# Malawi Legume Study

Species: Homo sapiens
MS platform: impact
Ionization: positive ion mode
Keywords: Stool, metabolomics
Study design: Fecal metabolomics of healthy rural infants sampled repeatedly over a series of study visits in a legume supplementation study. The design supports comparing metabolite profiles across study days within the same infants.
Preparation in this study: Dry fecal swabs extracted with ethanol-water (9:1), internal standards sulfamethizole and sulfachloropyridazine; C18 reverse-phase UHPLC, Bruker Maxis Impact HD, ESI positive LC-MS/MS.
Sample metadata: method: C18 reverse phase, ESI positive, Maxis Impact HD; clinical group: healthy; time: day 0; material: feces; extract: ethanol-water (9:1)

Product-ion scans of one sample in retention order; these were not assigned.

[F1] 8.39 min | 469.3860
[85.102, 10]; [97.024, 8]; [106.985, 9]; [163.907, 7];
[173.133, 10]; [184.881, 9]; [196.987, 8]; [231.895, 9];
[242.947, 9]; [246.893, 11]; [264.272, 15]; [284.084, 9];
[284.811, 7]; [296.939, 8]; [298.985, 9]; [306.994, 7];
[375.913, 7]; [397.770, 9]; [408.213, 9]; [424.728, 15];
[447.144, 9]; [448.410, 9]; [451.288, 13]; [455.315, 7];
[467.255, 8]; [467.372, 11]; [467.554, 8]; [469.384, 100]

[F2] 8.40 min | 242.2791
[85.096, 91]; [142.065, 54]; [179.141, 60]; [184.887, 54];
[202.110, 80]; [215.110, 49]; [226.104, 100]; [226.176, 80]

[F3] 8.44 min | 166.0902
[83.059, 10]; [120.083, 6]; [123.083, 9]; [124.088, 100];
[147.931, 4]; [148.083, 14]

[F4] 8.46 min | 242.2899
[85.101, 100]; [113.131, 57]; [126.030, 93]; [200.175, 71]

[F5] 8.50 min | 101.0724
[83.087, 3]; [91.000, 4]; [98.012, 7]; [101.071, 100]

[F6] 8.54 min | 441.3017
[84.081, 3]; [119.007, 3]; [140.077, 5]; [146.962, 4];
[158.072, 4]; [158.966, 3]; [171.901, 3]; [193.115, 4];
[195.102, 2]; [203.053, 3]; [211.095, 4]; [239.096, 3];
[255.928, 3]; [262.968, 3]; [267.129, 3]; [279.122, 3];
[341.314, 3]; [360.147, 3]; [361.012, 3]; [367.174, 3];
[371.159, 7]; [393.976, 3]; [402.302, 3]; [437.207, 3];
[438.492, 5]; [438.797, 3]; [439.275, 3]; [441.297, 100]

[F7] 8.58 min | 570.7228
[81.032, 9]; [82.947, 11]; [87.045, 10]; [164.004, 10];
[175.139, 11]; [184.894, 9]; [204.799, 10]; [213.125, 9];
[222.127, 16]; [247.831, 11]; [252.169, 12]; [253.178, 10];
[263.966, 10]; [283.812, 10]; [339.285, 11]; [372.155, 10];
[405.739, 9]; [445.213, 9]; [450.853, 9]; [505.998, 9];
[523.223, 9]; [526.648, 9]; [533.369, 10]; [536.512, 14];
[567.384, 18]; [567.582, 11]; [568.551, 36]; [570.719, 100]

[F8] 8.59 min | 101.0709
[83.083, 8]; [89.004, 12]; [98.010, 7]; [101.071, 100]

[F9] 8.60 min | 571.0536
[80.948, 4]; [81.029, 4]; [81.068, 4]; [111.120, 6];
[117.094, 9]; [164.006, 8]; [171.031, 6]; [194.023, 5];
[195.090, 4]; [199.103, 4]; [201.165, 5]; [209.077, 4];
[226.952, 4]; [233.184, 9]; [243.099, 5]; [288.984, 5];
[312.292, 4]; [330.355, 6]; [383.335, 4]; [434.146, 5];
[483.919, 5]; [512.347, 4]; [515.324, 5]; [530.277, 6];
[550.462, 5]; [568.561, 11]; [569.397, 8]; [571.054, 100]

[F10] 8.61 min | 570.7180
[81.030, 2]; [117.089, 3]; [184.888, 2]; [186.123, 4];
[211.090, 2]; [215.148, 5]; [233.174, 3]; [282.273, 4];
[300.284, 3]; [302.206, 2]; [342.720, 2]; [356.025, 3];
[364.262, 2]; [380.752, 2]; [385.304, 2]; [389.221, 2];
[389.273, 3]; [399.301, 2]; [409.311, 2]; [433.008, 3];
[443.136, 2]; [480.797, 2]; [532.338, 3]; [553.426, 2];
[567.867, 3]; [568.569, 14]; [568.695, 3]; [570.720, 100]

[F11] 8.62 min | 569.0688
[101.093, 42]; [117.090, 48]; [141.072, 40]; [157.105, 42];
[184.889, 86]; [185.137, 42]; [186.130, 62]; [190.900, 77];
[233.120, 40]; [234.188, 55]; [255.149, 38]; [273.156, 49];
[276.928, 38]; [282.283, 65]; [301.137, 46]; [302.208, 51];
[302.696, 43]; [310.308, 74]; [311.317, 42]; [352.798, 63];
[438.295, 45]; [488.324, 42]; [563.933, 48]; [565.565, 100];
[566.573, 46]; [566.602, 42]

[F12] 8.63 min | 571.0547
[87.042, 4]; [117.090, 2]; [162.910, 3]; [175.131, 3];
[186.122, 3]; [227.259, 3]; [244.164, 4]; [325.805, 2];
[331.208, 2]; [401.311, 3]; [411.697, 2]; [501.918, 2];
[525.811, 3]; [557.360, 3]; [561.733, 2]; [567.281, 2];
[567.873, 2]; [568.571, 7]; [569.414, 3]; [571.054, 100]

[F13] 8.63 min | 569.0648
[115.080, 23]; [117.091, 46]; [121.100, 19]; [184.892, 39];
[186.129, 100]; [190.906, 22]; [215.123, 21]; [219.022, 26];
[245.147, 19]; [248.171, 41]; [255.158, 23]; [282.241, 29];
[282.279, 20]; [284.821, 35]; [285.259, 22]; [295.876, 19];
[300.295, 43]; [302.226, 23]; [302.827, 19]; [310.310, 44];
[352.808, 35]; [429.288, 38]; [445.504, 28]; [561.372, 19];
[566.401, 21]; [566.560, 30]; [567.277, 32]

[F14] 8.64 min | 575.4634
[80.948, 14]; [121.102, 6]; [163.117, 7]; [167.037, 6];
[175.131, 6]; [184.881, 7]; [190.909, 6]; [218.926, 8];
[259.878, 8]; [287.042, 6]; [295.239, 6]; [312.305, 6];
[346.035, 8]; [346.868, 6]; [375.313, 12]; [425.257, 6];
[441.297, 9]; [446.027, 6]; [487.107, 8]; [519.428, 6];
[528.859, 9]; [572.058, 24]; [572.385, 8]; [572.468, 9];
[573.071, 8]; [573.365, 24]; [573.497, 16]; [575.466, 100]

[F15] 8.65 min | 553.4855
[85.099, 3]; [175.153, 3]; [186.126, 5]; [190.901, 4];
[215.142, 5]; [255.236, 4]; [263.230, 7]; [273.055, 3];
[298.344, 13]; [299.346, 8]; [342.782, 4]; [403.296, 4];
[512.924, 3]; [517.459, 4]; [550.504, 6]; [550.628, 100];
[551.418, 4]; [551.555, 3]; [551.630, 67]

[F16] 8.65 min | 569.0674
[117.089, 44]; [125.069, 39]; [139.152, 43]; [140.963, 36];
[146.101, 44]; [157.107, 36]; [215.154, 43]; [244.170, 44];
[248.161, 49]; [273.190, 43]; [282.285, 100]; [283.287, 79];
[299.308, 39]; [300.285, 45]; [302.187, 47]; [310.304, 84];
[311.310, 66]; [327.318, 36]; [353.800, 45]; [360.218, 38];
[387.233, 51]; [394.159, 42]; [505.441, 44]; [566.550, 58];
[567.050, 53]

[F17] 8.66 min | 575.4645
[82.943, 4]; [125.059, 5]; [174.970, 4]; [184.883, 5];
[186.125, 5]; [197.126, 4]; [200.956, 5]; [225.053, 4];
[264.925, 4]; [265.239, 4]; [282.295, 5]; [303.227, 3];
[321.242, 26]; [337.102, 8]; [357.274, 8]; [438.782, 4];
[441.302, 7]; [483.752, 4]; [504.439, 5]; [504.472, 4];
[505.116, 5]; [509.229, 4]; [547.293, 3]; [572.050, 15];
[573.315, 6]; [573.362, 7]; [573.481, 8]; [575.464, 100]

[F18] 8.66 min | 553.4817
[95.084, 4]; [97.065, 4]; [117.090, 9]; [167.145, 4];
[179.177, 3]; [263.240, 6]; [298.347, 12]; [488.804, 3];
[550.629, 100]; [551.633, 58]

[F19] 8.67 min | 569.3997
[81.031, 78]; [89.063, 66]; [97.100, 49]; [117.091, 42];
[161.110, 49]; [175.091, 57]; [175.133, 79]; [184.891, 45];
[216.145, 45]; [244.166, 72]; [245.224, 67]; [274.193, 58];
[283.287, 67]; [284.822, 100]; [285.806, 58]; [311.311, 87];
[328.360, 63]; [352.813, 49]; [353.150, 42]; [389.252, 58];
[429.279, 45]; [487.750, 51]; [559.665, 42]; [566.543, 51];
[567.307, 66]

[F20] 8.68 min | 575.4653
[83.085, 4]; [90.977, 4]; [151.112, 5]; [216.914, 4];
[253.134, 4]; [265.258, 6]; [285.827, 5]; [295.148, 5];
[312.324, 5]; [321.234, 10]; [337.103, 4]; [346.781, 10];
[373.002, 4]; [405.169, 4]; [409.308, 5]; [410.766, 5];
[414.770, 5]; [434.096, 5]; [504.444, 8]; [571.050, 5];
[571.748, 5]; [572.392, 6]; [572.443, 7]; [573.301, 5];
[573.400, 7]; [573.475, 12]; [573.514, 6]; [575.465, 100]

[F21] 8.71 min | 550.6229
[135.115, 1]; [148.933, 1]; [157.103, 1]; [159.112, 2];
[184.893, 2]; [201.166, 1]; [216.922, 1]; [235.164, 1];
[268.271, 1]; [279.281, 1]; [280.275, 1]; [284.813, 1];
[293.187, 1]; [296.333, 3]; [298.345, 13]; [310.239, 1];
[321.068, 1]; [391.973, 1]; [403.734, 1]; [456.370, 1];
[494.011, 1]; [504.688, 1]; [516.067, 2]; [517.224, 1];
[531.318, 1]; [548.637, 2]; [549.027, 1]; [550.629, 100]

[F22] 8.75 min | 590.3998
[81.032, 5]; [101.057, 6]; [175.134, 14]; [184.873, 7];
[184.890, 9]; [185.894, 8]; [206.864, 5]; [208.124, 8];
[242.845, 6]; [247.825, 5]; [252.888, 5]; [264.274, 17];
[277.222, 8]; [285.817, 7]; [302.231, 9]; [305.876, 7];
[310.305, 16]; [324.918, 6]; [374.996, 5]; [384.734, 7];
[387.235, 8]; [463.221, 5]; [546.377, 6]; [586.758, 6];
[587.549, 84]; [588.377, 8]; [588.559, 33]; [590.400, 100]

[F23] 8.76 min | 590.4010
[117.090, 10]; [175.136, 8]; [186.113, 7]; [215.153, 7];
[233.176, 6]; [254.100, 4]; [267.858, 6]; [273.181, 9];
[299.146, 4]; [301.157, 5]; [303.169, 5]; [325.877, 4];
[343.164, 4]; [357.254, 4]; [447.380, 5]; [451.046, 4];
[516.835, 4]; [567.243, 4]; [570.033, 5]; [576.570, 6];
[587.478, 12]; [587.545, 65]; [588.254, 5]; [588.381, 6];
[588.447, 4]; [588.484, 5]; [588.553, 42]; [590.402, 100]

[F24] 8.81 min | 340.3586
[100.112, 6]; [111.080, 9]; [114.070, 8]; [184.891, 9];
[204.050, 7]; [248.151, 9]; [276.195, 8]; [284.815, 8];
[338.099, 6]; [338.334, 6]; [340.359, 100]

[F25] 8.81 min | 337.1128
[80.942, 50]; [83.087, 46]; [105.069, 66]; [107.087, 42];
[135.000, 40]; [147.079, 34]; [169.031, 100]; [193.195, 52];
[203.036, 56]; [204.887, 58]; [250.124, 64]; [317.104, 42];
[322.313, 54]; [326.914, 32]; [335.180, 34]

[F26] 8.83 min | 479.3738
[90.976, 6]; [121.044, 11]; [123.118, 7]; [141.089, 10];
[148.049, 8]; [158.012, 9]; [184.893, 8]; [193.053, 7];
[195.976, 6]; [209.097, 5]; [227.952, 8]; [276.736, 5];
[279.229, 19]; [284.794, 10]; [285.821, 6]; [309.954, 8];
[312.897, 6]; [351.235, 10]; [365.177, 8]; [420.165, 8];
[421.226, 8]; [439.079, 6]; [476.380, 5]; [476.405, 14];
[476.441, 11]; [477.236, 6]; [477.407, 12]; [479.370, 100]

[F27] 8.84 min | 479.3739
[109.101, 10]; [123.066, 5]; [124.118, 6]; [139.114, 5];
[141.066, 4]; [142.079, 5]; [169.026, 5]; [183.073, 4];
[185.123, 5]; [191.150, 6]; [195.143, 6]; [203.054, 4];
[203.109, 4]; [218.919, 5]; [273.928, 5]; [277.218, 4];
[279.238, 8]; [294.885, 4]; [319.189, 4]; [345.953, 4];
[352.790, 4]; [379.313, 5]; [435.459, 6]; [457.919, 5];
[476.417, 5]; [477.227, 6]; [477.411, 9]; [479.369, 100]

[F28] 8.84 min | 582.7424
[81.030, 30]; [83.053, 30]; [108.087, 31]; [111.113, 37];
[117.093, 100]; [118.096, 26]; [153.168, 25]; [157.105, 27];
[175.130, 50]; [179.105, 29]; [180.108, 25]; [184.889, 59];
[186.125, 71]; [190.997, 25]; [215.142, 53]; [238.111, 27];
[243.157, 27]; [245.239, 27]; [263.240, 64]; [299.141, 59];
[311.218, 44]; [438.290, 26]; [446.787, 29]; [487.464, 29];
[496.846, 26]; [503.325, 29]; [563.369, 30]; [579.664, 26]

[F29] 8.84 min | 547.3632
[90.977, 20]; [156.069, 13]; [158.070, 10]; [158.968, 15];
[181.085, 11]; [188.005, 15]; [212.037, 10]; [280.094, 11];
[296.326, 11]; [298.346, 100]; [299.318, 9]; [299.352, 15];
[301.814, 12]; [311.139, 12]; [333.137, 9]; [342.857, 11];
[384.684, 12]; [468.989, 9]; [478.158, 12]; [479.371, 39];
[480.741, 10]; [489.023, 9]; [500.412, 16]; [501.181, 9];
[504.165, 10]; [535.059, 9]; [544.455, 10]; [545.383, 41]

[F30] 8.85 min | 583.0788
[80.947, 13]; [87.042, 22]; [117.090, 14]; [137.107, 12];
[167.107, 10]; [177.121, 11]; [184.885, 24]; [215.143, 62];
[244.161, 21]; [247.829, 12]; [248.862, 25]; [267.183, 26];
[273.185, 13]; [283.287, 12]; [285.822, 11]; [299.137, 100];
[300.138, 14]; [320.879, 15]; [331.731, 13]; [340.232, 14];
[352.793, 14]; [369.793, 16]; [454.261, 14]; [525.360, 17];
[564.570, 10]; [579.680, 14]; [581.297, 17]; [581.353, 13]

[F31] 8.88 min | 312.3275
[82.944, 9]; [130.038, 9]; [130.960, 9]; [169.043, 11];
[184.891, 8]; [187.027, 10]; [221.201, 9]; [227.102, 7];
[242.846, 12]; [270.276, 18]; [271.269, 7]; [284.800, 9];
[285.126, 6]; [294.300, 9]; [295.121, 7]; [309.905, 7];
[310.336, 12]; [312.330, 100]

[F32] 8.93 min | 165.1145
[123.077, 7]; [124.086, 100]; [125.087, 8]; [148.087, 17];
[165.112, 38]

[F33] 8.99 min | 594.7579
[81.031, 15]; [81.070, 7]; [117.090, 22]; [146.102, 7];
[174.120, 6]; [175.131, 16]; [186.122, 6]; [204.155, 10];
[223.210, 6]; [229.146, 6]; [236.240, 38]; [252.268, 19];
[264.269, 100]; [265.272, 25]; [282.282, 28]; [284.827, 6];
[291.210, 6]; [310.312, 13]; [311.207, 8]; [351.280, 6];
[465.236, 7]; [473.135, 6]; [487.318, 8]; [553.154, 8];
[558.561, 10]; [576.575, 76]; [577.573, 27]; [578.580, 13]

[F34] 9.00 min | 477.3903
[107.971, 4]; [109.104, 4]; [128.955, 4]; [135.005, 4];
[153.003, 3]; [162.908, 4]; [168.041, 5]; [169.030, 4];
[170.992, 5]; [172.016, 3]; [184.070, 4]; [184.892, 7];
[195.970, 6]; [221.072, 5]; [225.233, 4]; [228.161, 5];
[255.200, 3]; [284.829, 4]; [290.951, 3]; [309.198, 10];
[311.110, 3]; [334.102, 4]; [337.107, 6]; [337.232, 3];
[338.931, 4]; [475.332, 4]; [475.730, 6]; [477.392, 100]

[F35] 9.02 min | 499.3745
[87.043, 10]; [90.976, 16]; [115.070, 6]; [149.131, 8];
[162.903, 8]; [181.084, 6]; [208.910, 6]; [226.956, 33];
[235.114, 6]; [245.148, 10]; [246.155, 5]; [250.888, 7];
[280.150, 8]; [284.815, 21]; [285.822, 8]; [299.196, 11];
[302.822, 5]; [303.821, 11]; [327.234, 20]; [328.879, 6];
[330.206, 7]; [330.232, 5]; [333.848, 7]; [355.134, 6];
[361.988, 6]; [458.374, 6]; [497.514, 9]; [499.374, 100]

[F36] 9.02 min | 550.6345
[88.049, 1]; [119.059, 1]; [174.990, 1]; [184.890, 2];
[190.904, 1]; [200.130, 1]; [216.924, 1]; [234.219, 1];
[282.293, 1]; [285.809, 1]; [296.327, 1]; [298.346, 10];
[299.349, 1]; [300.357, 1]; [358.129, 1]; [359.000, 2];
[382.127, 1]; [384.737, 1]; [387.327, 1]; [402.744, 1];
[429.837, 1]; [446.664, 1]; [465.258, 1]; [519.102, 1];
[527.028, 1]; [530.382, 2]; [547.778, 1]; [550.629, 100]

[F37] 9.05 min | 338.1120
[126.098, 14]; [129.991, 12]; [132.981, 11]; [152.005, 10];
[168.040, 11]; [169.035, 17]; [169.082, 9]; [172.091, 16];
[182.896, 10]; [197.082, 11]; [200.951, 9]; [235.135, 12];
[279.146, 14]; [280.145, 25]; [280.273, 13]; [294.891, 9];
[308.904, 9]; [323.148, 13]; [331.975, 21]; [336.211, 10];
[338.108, 100]

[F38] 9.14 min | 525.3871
[85.104, 9]; [184.872, 8]; [186.086, 9]; [190.868, 7];
[190.903, 61]; [190.974, 8]; [208.914, 21]; [209.080, 11];
[226.951, 14]; [245.152, 30]; [246.155, 7]; [255.219, 12];
[271.316, 8]; [325.184, 11]; [325.212, 78]; [337.102, 7];
[343.221, 15]; [351.306, 7]; [373.140, 8]; [422.224, 11];
[454.169, 12]; [485.335, 10]; [509.431, 12]; [522.593, 55];
[523.268, 15]; [523.596, 61]; [523.650, 8]; [525.391, 100]

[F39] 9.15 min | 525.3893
[105.001, 2]; [113.128, 3]; [147.113, 3]; [190.904, 15];
[208.910, 2]; [216.027, 2]; [226.953, 2]; [245.148, 40];
[246.154, 5]; [249.172, 2]; [303.157, 2]; [325.179, 2];
[325.212, 28]; [326.227, 4]; [327.227, 3]; [335.173, 2];
[383.282, 3]; [392.185, 2]; [437.033, 2]; [443.890, 2];
[457.335, 2]; [468.337, 2]; [501.836, 2]; [522.299, 3];
[522.508, 3]; [522.599, 22]; [523.604, 10]; [525.389, 100]

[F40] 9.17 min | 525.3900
[81.030, 2]; [136.086, 2]; [177.117, 3]; [181.051, 2];
[190.902, 19]; [191.902, 3]; [233.025, 2]; [245.100, 3];
[245.148, 30]; [246.148, 6]; [270.321, 2]; [271.322, 3];
[305.202, 3]; [325.212, 60]; [326.204, 9]; [327.132, 3];
[386.866, 3]; [393.148, 3]; [420.781, 2]; [446.310, 2];
[467.177, 3]; [509.428, 3]; [520.770, 3]; [522.036, 3];
[522.596, 38]; [523.266, 2]; [523.598, 18]; [525.392, 100]

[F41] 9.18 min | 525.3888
[145.126, 8]; [152.961, 7]; [155.107, 7]; [158.964, 17];
[177.102, 10]; [184.888, 11]; [188.910, 14]; [190.899, 60];
[191.899, 17]; [192.910, 9]; [208.913, 20]; [245.150, 29];
[263.164, 8]; [286.976, 7]; [298.346, 9]; [325.208, 41];
[326.222, 11]; [346.794, 13]; [379.031, 7]; [409.474, 7];
[482.946, 7]; [515.345, 9]; [520.241, 8]; [522.527, 8];
[522.603, 60]; [523.247, 16]; [523.596, 52]; [525.393, 100]

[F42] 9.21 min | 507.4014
[90.979, 3]; [168.041, 3]; [170.027, 3]; [199.146, 4];
[202.987, 3]; [203.212, 4]; [224.232, 5]; [232.101, 4];
[236.237, 34]; [237.239, 5]; [254.252, 4]; [264.213, 3];
[264.269, 100]; [265.270, 12]; [282.277, 14]; [289.902, 4];
[296.899, 3]; [327.206, 4]; [380.989, 5]; [434.943, 3];
[474.464, 7]; [484.382, 4]; [492.475, 60]; [493.482, 9];
[504.275, 4]; [505.323, 7]; [505.416, 4]; [507.403, 41]

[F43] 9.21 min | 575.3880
[80.948, 6]; [90.976, 10]; [107.085, 5]; [135.004, 6];
[147.027, 5]; [188.122, 5]; [240.004, 5]; [255.206, 5];
[270.982, 5]; [279.236, 5]; [299.192, 8]; [320.183, 5];
[323.207, 5]; [348.820, 5]; [430.257, 6]; [449.084, 5];
[461.197, 5]; [481.413, 6]; [486.339, 6]; [494.457, 6];
[507.295, 5]; [507.398, 100]; [508.359, 6]; [508.397, 28];
[572.306, 6]; [573.378, 13]; [573.431, 12]; [573.492, 6]

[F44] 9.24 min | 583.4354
[80.948, 35]; [83.075, 35]; [87.043, 35]; [185.897, 47];
[195.965, 31]; [198.123, 35]; [215.092, 42]; [245.143, 65];
[246.005, 39]; [258.889, 32]; [264.267, 100]; [283.190, 32];
[283.270, 43]; [285.255, 35]; [289.853, 31]; [314.280, 39];
[416.766, 35]; [430.352, 32]; [478.755, 41]; [481.882, 36];
[539.816, 41]; [549.484, 41]; [568.495, 36]; [569.523, 38];
[580.396, 31]; [580.602, 35]; [581.403, 32]; [581.531, 46]

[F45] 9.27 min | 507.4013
[80.946, 5]; [95.086, 4]; [97.102, 8]; [157.116, 7];
[184.886, 9]; [240.302, 3]; [242.282, 4]; [254.250, 4];
[256.258, 4]; [257.203, 5]; [265.278, 4]; [270.278, 3];
[279.230, 6]; [297.022, 7]; [319.153, 4]; [323.142, 5];
[338.138, 5]; [355.130, 4]; [417.704, 4]; [427.336, 4];
[437.331, 5]; [462.319, 4]; [484.998, 4]; [489.778, 6];
[504.240, 4]; [504.277, 5]; [505.328, 5]; [507.403, 100]

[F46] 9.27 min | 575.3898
[90.977, 11]; [140.071, 4]; [278.272, 3]; [306.983, 4];
[507.400, 100]; [508.406, 32]; [509.408, 5]; [573.352, 12];
[573.436, 3]; [573.490, 4]

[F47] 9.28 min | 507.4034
[83.055, 2]; [95.089, 3]; [107.966, 1]; [123.109, 2];
[135.074, 2]; [151.149, 1]; [174.989, 2]; [178.119, 2];
[193.051, 1]; [251.097, 2]; [255.079, 1]; [264.272, 2];
[279.172, 2]; [279.235, 2]; [286.251, 2]; [305.037, 2];
[307.224, 2]; [368.993, 2]; [415.182, 2]; [415.841, 1];
[416.771, 1]; [438.350, 2]; [467.114, 2]; [505.250, 2];
[505.306, 2]; [505.345, 2]; [505.467, 2]; [507.404, 100]

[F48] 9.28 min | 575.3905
[90.977, 28]; [507.338, 5]; [507.403, 100]; [508.403, 31];
[509.419, 4]; [573.352, 3]; [573.500, 3]

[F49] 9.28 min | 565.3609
[80.948, 100]; [82.944, 31]; [85.104, 10]; [111.122, 7];
[123.113, 9]; [157.124, 10]; [167.135, 8]; [179.039, 8];
[210.080, 10]; [226.950, 16]; [231.062, 7]; [264.271, 8];
[282.223, 7]; [282.277, 64]; [283.216, 9]; [310.313, 39];
[311.318, 20]; [322.708, 10]; [327.338, 26]; [340.150, 8];
[392.253, 11]; [437.222, 8]; [507.275, 8]; [507.408, 37];
[552.924, 10]; [562.447, 12]; [562.505, 12]; [563.373, 23]

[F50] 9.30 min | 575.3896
[90.977, 29]; [91.983, 5]; [140.074, 3]; [175.141, 4];
[226.950, 4]; [242.946, 3]; [289.120, 3]; [292.001, 4];
[295.893, 3]; [317.210, 5]; [334.814, 4]; [339.290, 4];
[455.163, 4]; [482.770, 3]; [507.402, 100]; [508.408, 29];
[509.408, 20]; [527.365, 4]; [531.391, 3]; [534.663, 3];
[573.361, 5]; [573.437, 4]; [573.566, 3]

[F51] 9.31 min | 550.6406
[147.009, 11]; [151.110, 19]; [172.122, 11]; [210.118, 12];
[216.924, 28]; [226.949, 24]; [232.897, 11]; [264.200, 16];
[268.294, 19]; [284.300, 11]; [297.330, 21]; [298.350, 100];
[299.355, 24]; [302.797, 13]; [323.188, 18]; [336.086, 12];
[369.183, 12]; [381.992, 14]; [403.756, 12]; [409.257, 14];
[433.854, 12]; [468.964, 14]; [471.556, 13]; [538.536, 12];
[547.343, 12]; [547.458, 13]; [548.474, 12]; [548.616, 18]
